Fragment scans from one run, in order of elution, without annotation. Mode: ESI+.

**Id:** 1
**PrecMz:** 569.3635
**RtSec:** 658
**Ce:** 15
256.9272[3]
267.2117[2]
329.1565[3]
432.3518[2]
463.7369[2]
474.1353[2]
499.2346[6]
531.1887[2]
552.3865[4]
569.3646[100]

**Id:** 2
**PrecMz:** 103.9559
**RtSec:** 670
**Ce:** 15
92.0490[93]
95.3512[100]

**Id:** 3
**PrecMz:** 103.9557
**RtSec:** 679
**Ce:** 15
54.9982[70]
59.6533[70]
82.6029[63]
85.7820[100]

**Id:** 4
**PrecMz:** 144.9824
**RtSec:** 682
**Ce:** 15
61.9860[13]
62.9303[9]
103.9560[100]
105.9533[78]
112.9387[20]
119.0577[14]
120.0924[11]
144.9819[14]

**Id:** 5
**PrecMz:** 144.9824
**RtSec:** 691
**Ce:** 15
64.9273[26]
79.9244[12]
96.8607[14]
103.9548[100]
104.9604[12]
105.9537[96]
132.0678[16]

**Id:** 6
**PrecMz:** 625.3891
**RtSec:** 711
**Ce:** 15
207.0366[14]
265.2749[15]
350.7890[20]
460.8917[19]
505.5763[20]
545.3956[100]
545.4083[27]
546.4055[70]
587.3206[20]
625.3845[34]

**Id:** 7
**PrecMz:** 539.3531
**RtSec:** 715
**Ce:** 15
126.8812[38]
136.0377[54]
156.0661[29]
190.8104[31]
296.1590[55]
375.1663[34]
380.4538[35]
385.3733[41]
514.5143[38]
539.3546[100]

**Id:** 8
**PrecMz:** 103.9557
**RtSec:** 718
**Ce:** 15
50.9265[55]
50.9723[76]
53.0205[52]
62.9360[60]
65.0964[55]
66.8820[88]
69.0457[91]
71.9019[74]
80.9933[100]
82.9296[55]

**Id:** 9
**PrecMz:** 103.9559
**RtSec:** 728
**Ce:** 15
55.3741[30]
63.7021[33]
66.4295[100]
70.0459[67]
83.3680[42]
86.6908[28]
96.0185[63]

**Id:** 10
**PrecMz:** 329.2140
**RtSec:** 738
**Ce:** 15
95.0879[65]
128.0886[60]
137.0559[74]
168.2030[68]
171.0509[100]
220.0803[76]
228.1368[66]
243.0256[60]
269.7555[68]
308.0604[61]

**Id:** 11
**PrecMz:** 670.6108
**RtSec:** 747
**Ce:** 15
670.6110[100]

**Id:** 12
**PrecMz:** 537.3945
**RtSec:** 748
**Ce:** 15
369.2083[1]
537.3948[100]

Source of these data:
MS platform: Waters SYNAPT G2-S
